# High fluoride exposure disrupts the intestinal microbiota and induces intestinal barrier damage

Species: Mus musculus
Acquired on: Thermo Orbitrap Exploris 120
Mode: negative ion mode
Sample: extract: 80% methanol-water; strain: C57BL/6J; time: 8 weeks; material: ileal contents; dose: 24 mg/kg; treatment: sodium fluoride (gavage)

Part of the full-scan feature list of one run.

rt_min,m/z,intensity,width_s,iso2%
4.52,929.6083,1.3e6,1,-
4.52,840.4937,7.7e5,1,-
4.52,570.3090,6.8e5,6,-
4.52,641.3893,5.3e5,4,-
4.53,704.9026,3.3e6,3,-
4.53,909.0449,1.3e6,2,-
4.53,855.5421,1.2e6,3,-
4.53,435.2394,6.9e5,10,-
4.53,505.3166,6.6e5,7,-
4.54,877.5105,1.6e6,5,-
4.54,113.3223,1.2e6,5,-
4.54,492.7623,9.1e5,7,-
4.54,940.5882,7.4e5,3,-
4.54,697.4077,6.8e5,2,-
4.54,423.2038,6.3e5,6,-
4.54,177.0401,5.5e5,13,-
4.54,819.5275,5.3e5,6,-
4.54,801.4811,5.1e5,4,-
4.54,893.5738,2.8e6,3,-
4.54,90.8422,1.8e6,2,-
4.54,99.5035,1.6e6,2,-
4.54,283.1545,9.9e5,2,-
4.54,99.6149,8.1e5,2,-
4.54,453.0379,7.5e5,2,-
4.54,503.2490,6.5e5,3,-
4.54,913.5996,6.4e5,3,-
4.54,231.9311,5.3e5,22,-
4.55,448.3061,3.1e6,3,-
4.55,501.2620,2.3e6,7,-
4.55,90.6172,2.1e6,2,-
4.55,829.5459,1.8e6,4,-
4.55,856.5907,1.2e6,3,-
4.55,687.3309,1.0e6,5,-
4.55,515.3032,7.3e5,3,-
4.55,648.8772,6.6e5,2,-
4.55,533.3113,3.0e6,4,-
4.55,939.5848,1.5e6,6,-
4.55,565.3012,1.2e6,3,-
4.55,385.1311,1.1e6,5,-
4.55,521.1835,8.5e5,2,-
4.55,898.6042,8.4e5,5,-
4.55,359.2066,6.8e5,6,-
4.55,473.2742,5.2e5,5,-
4.56,891.4914,2.7e6,2,-
4.56,561.3134,1.7e6,4,-
4.56,365.0325,1.2e6,5,-
4.56,431.1731,8.2e5,6,-
4.56,891.5588,7.5e5,3,-
4.56,90.1713,6.1e5,2,-
4.56,457.1890,6.0e5,7,-
4.56,865.5824,1.2e6,3,-
4.56,452.3008,7.5e5,2,-
4.56,439.2239,6.9e5,2,-
4.56,462.2305,5.5e5,2,-
4.57,873.6080,1.7e6,2,-
4.57,351.2166,1.6e6,4,-
4.57,909.6103,1.5e6,2,-
4.57,265.1440,7.0e5,1,-
4.57,809.5187,6.5e5,1,-
4.57,457.2248,5.4e5,6,-
4.57,511.3269,1.8e6,2,-
4.57,957.5034,1.6e6,2,-
4.57,958.6645,1.4e6,2,43
4.57,534.3140,1.1e6,4,-
4.57,561.2546,5.2e5,1,-
4.57,441.2407,5.1e5,1,-
4.58,405.2639,3.7e6,2,-
4.58,327.2167,2.3e6,3,-
4.58,469.2793,2.0e6,2,-
4.58,465.3213,2.0e6,2,-
4.58,434.2364,1.8e6,31,-
4.58,457.2952,1.8e6,4,-
4.58,503.3004,1.4e6,2,-
4.58,475.2668,8.4e5,4,-
4.58,492.3323,8.2e5,2,-
4.58,555.2105,7.0e5,4,-
4.58,463.3055,5.4e5,6,-
4.58,523.1989,5.3e5,2,-
4.58,617.3312,1.3e6,3,-
4.58,551.3218,8.5e5,8,-
4.58,587.2312,8.0e5,5,-
4.58,413.1623,5.3e5,6,-
4.59,695.5091,4.0e6,2,-
4.59,323.1985,7.9e5,2,-
4.59,645.3267,7.7e5,4,-
4.59,241.0918,5.2e5,2,-
4.59,90.6170,2.6e6,1,-
4.59,387.1471,1.3e6,2,-
4.59,483.2947,5.5e5,4,-
4.59,444.7331,5.5e5,6,-
4.60,90.8421,2.1e6,1,-
4.60,425.2888,1.7e6,3,-
4.60,453.2303,1.4e6,8,-
4.60,454.3295,1.2e6,6,-
4.60,823.5634,9.1e5,2,-
4.60,411.2011,8.4e5,3,-
4.60,203.8940,5.8e5,2,-
4.60,386.2197,5.3e5,3,-
4.60,911.5846,5.1e5,4,-
4.60,470.2750,2.3e6,3,-
4.60,453.2507,2.0e6,4,-
4.60,815.0602,1.8e6,2,-
4.60,795.5270,1.2e6,3,-
4.60,911.5005,7.4e5,3,-
4.60,696.9057,7.0e5,2,-
4.60,925.6029,6.8e5,1,-
4.60,203.8884,5.1e5,2,-
4.60,837.5493,1.9e6,3,-
4.60,428.2280,1.4e6,3,-
4.60,816.6495,9.4e5,1,-
4.60,549.3067,8.5e5,4,-
4.60,826.5137,5.7e5,4,-
4.61,538.3194,1.5e6,3,-
4.61,886.6018,1.4e6,2,-
4.61,818.5247,1.3e6,3,-
4.61,655.4041,1.1e6,4,-
4.61,539.3224,8.4e5,7,-
4.61,909.0453,7.0e5,2,-
4.61,455.1547,5.8e5,2,-
4.61,453.5377,5.4e5,3,-
4.62,478.3164,3.2e6,3,-
4.62,794.5233,1.6e6,4,-
4.62,908.5783,1.4e6,3,-
4.62,79.9569,1.3e6,6,-
4.62,295.6086,8.7e5,3,-
4.62,558.3092,7.3e5,3,-
4.62,502.2889,5.9e5,4,-
4.62,661.3212,1.9e6,3,-
4.62,555.2101,7.9e5,2,-
4.62,633.3258,7.7e5,3,-
4.62,948.5823,7.3e5,1,-
4.62,887.6061,6.6e5,2,-
4.62,433.2806,5.6e5,2,-
4.62,578.2420,5.1e5,2,-
4.63,977.4856,2.0e6,3,61
4.63,801.5498,1.7e6,2,-
4.63,325.2010,1.6e6,3,-
4.63,591.1896,9.7e5,2,-
4.63,373.1324,8.8e5,3,-
4.63,555.3517,6.8e5,1,-
4.63,135.8945,6.6e5,2,-
4.63,109.7251,6.3e5,2,-
4.63,93.7966,6.2e5,3,-
4.63,419.2285,2.3e6,7,-
4.63,990.5212,9.4e5,3,-
4.63,593.3590,8.7e5,4,-
4.63,463.3052,7.4e5,3,-
4.63,978.6277,6.5e5,2,-
4.63,880.5310,5.9e5,6,-
4.63,474.2850,5.7e5,1,-
4.63,534.3133,5.2e5,2,-
4.63,269.0451,5.0e5,2,-
4.64,393.2637,3.0e6,2,-
4.64,506.3473,1.9e6,2,-
4.64,423.2738,1.6e6,3,-
4.64,600.3200,1.4e6,3,-
4.64,867.4543,1.4e6,2,-
4.64,175.0245,1.3e6,2,-
4.64,403.2476,1.3e6,2,-
4.64,443.3162,1.0e6,4,-
4.64,594.2405,1.0e6,2,-
4.64,662.3248,8.3e5,2,-
4.64,335.0592,6.0e5,3,-
4.64,239.1284,2.1e6,2,-
4.64,501.2857,1.6e6,3,-
4.64,136.8914,1.5e6,3,-
4.64,439.2677,1.1e6,2,-
4.64,536.3025,9.9e5,2,-
4.64,489.2404,9.6e5,2,-
4.64,287.6110,6.5e5,5,-
4.64,509.3106,5.3e5,1,-
4.64,349.2010,5.3e5,5,-
4.65,216.8533,2.0e6,3,-
4.65,375.1583,1.6e6,4,-
4.65,574.2850,1.3e6,2,-
4.65,297.6156,1.0e6,2,-
4.65,489.3210,8.9e5,2,-
4.65,625.3577,8.1e5,2,-
4.65,515.3089,7.2e5,2,-
4.65,598.2127,6.9e5,2,-
4.65,603.2628,6.2e5,5,-
4.65,311.2220,6.2e5,1,-
4.65,486.1615,5.9e5,2,-
4.65,420.2209,5.5e5,2,-
4.65,473.3262,5.4e5,1,-
4.65,499.7515,2.6e6,1,-
4.65,703.3887,1.8e6,1,-
4.65,976.6143,1.6e6,1,-
4.65,809.5197,1.2e6,1,-
4.65,799.5348,1.1e6,1,-
4.65,510.2884,9.1e5,2,-
4.65,177.0401,5.9e5,3,-
4.65,526.3050,5.3e5,1,-
4.66,781.4552,4.1e6,2,-
4.66,523.1992,3.1e6,1,-
4.66,90.1694,2.9e6,2,-
4.66,893.5751,2.8e6,2,-
4.66,847.5117,2.7e6,1,-
4.66,792.5081,2.2e6,2,-
4.66,937.5696,1.3e6,3,-
